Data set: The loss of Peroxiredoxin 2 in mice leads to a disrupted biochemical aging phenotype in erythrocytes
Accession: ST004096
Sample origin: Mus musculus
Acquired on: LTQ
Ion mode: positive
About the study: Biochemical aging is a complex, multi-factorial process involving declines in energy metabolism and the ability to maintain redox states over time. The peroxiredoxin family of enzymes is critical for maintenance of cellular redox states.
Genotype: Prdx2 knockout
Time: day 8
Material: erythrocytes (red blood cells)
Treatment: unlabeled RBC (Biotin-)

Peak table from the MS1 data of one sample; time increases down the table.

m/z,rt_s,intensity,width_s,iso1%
215.1,358,1.8e4,2,-
236.3,358,1.7e4,2,-
362.2,358,1.6e4,3,-
123.1,358,1.5e4,11,-
368.3,358,1.4e4,2,-
248.1,358,1.4e4,2,-
331.2,358,1.4e4,3,-
477.5,358,1.3e4,3,-
239.2,358,1.3e4,3,-
533.5,358,1.2e4,5,-
666.0,358,1.1e4,3,-
144.1,358,1.1e4,2,-
450.0,358,4.8e4,3,29
925.6,358,3.2e4,2,-
168.1,358,3.0e4,4,-
207.0,358,2.7e4,5,-
435.5,358,2.3e4,3,-
844.3,358,2.3e4,3,-
131.2,358,2.1e4,4,-
307.1,358,2.1e4,3,-
124.2,358,1.8e4,4,-
377.3,358,1.6e4,3,-
194.2,358,1.5e4,4,-
389.2,358,1.3e4,5,-
233.1,358,1.3e4,5,-
162.0,358,1.3e4,3,-
116.2,358,1.2e4,3,-
222.1,358,1.1e4,2,-
657.6,358,1.1e4,4,-
146.2,358,1.1e4,1,-
829.6,359,6.3e4,1,-
662.6,359,3.9e4,4,-
723.5,359,3.0e4,4,-
582.1,359,2.9e4,3,-
728.5,359,2.5e4,3,-
955.8,359,2.4e4,7,-
798.2,359,2.3e4,3,-
414.2,359,2.3e4,3,-
313.1,359,1.9e4,3,-
693.6,359,1.6e4,3,-
218.1,359,1.5e4,3,-
572.3,359,1.5e4,1,-
523.7,359,6.5e4,3,-
467.9,359,4.2e4,4,42
427.1,359,3.8e4,2,-
835.3,359,3.8e4,2,-
847.2,359,2.8e4,4,-
459.4,359,2.5e4,3,-
651.5,359,2.3e4,4,-
567.2,359,2.3e4,2,-
646.9,359,2.2e4,3,-
528.6,359,2.1e4,6,-
840.4,359,2.0e4,2,-
605.8,359,2.0e4,2,-
139.2,359,1.9e4,2,-
792.5,359,1.9e4,5,64
445.4,359,1.9e4,2,-
762.3,359,1.7e4,7,-
460.4,359,1.4e4,9,-
227.2,359,1.3e4,7,-
765.6,359,1.3e4,4,-
591.6,359,1.1e4,2,-
748.5,360,5.8e4,3,-
747.9,360,3.3e4,3,-
663.4,360,3.0e4,5,62
876.5,360,2.9e4,3,-
621.2,360,2.3e4,3,-
859.4,360,2.3e4,4,-
958.4,360,1.9e4,6,-
984.6,360,1.7e4,7,-
969.4,360,1.7e4,2,-
476.3,360,1.7e4,1,-
791.6,360,1.5e4,7,-
507.3,360,1.5e4,3,-
440.1,360,6.3e4,4,-
595.7,360,3.8e4,3,-
702.4,360,3.7e4,4,68
485.0,360,3.5e4,2,31
854.5,360,3.5e4,4,54
525.1,360,3.4e4,4,-
743.6,360,3.1e4,2,-
736.9,360,2.6e4,4,-
526.5,360,2.4e4,3,-
873.6,360,2.2e4,3,-
482.2,360,1.8e4,3,-
545.8,360,1.8e4,2,-
339.2,360,1.6e4,2,-
463.4,360,1.5e4,4,-
888.8,360,1.4e4,2,-
732.6,360,1.2e4,4,-
717.5,360,6.8e4,6,56
524.4,360,5.5e4,4,-
835.7,360,4.6e4,8,-
528.2,360,4.1e4,4,-
848.3,360,3.3e4,3,-
755.5,360,2.9e4,6,-
888.3,360,2.7e4,3,-
586.3,360,2.6e4,2,-
612.4,360,2.4e4,2,34
383.2,360,2.3e4,3,-
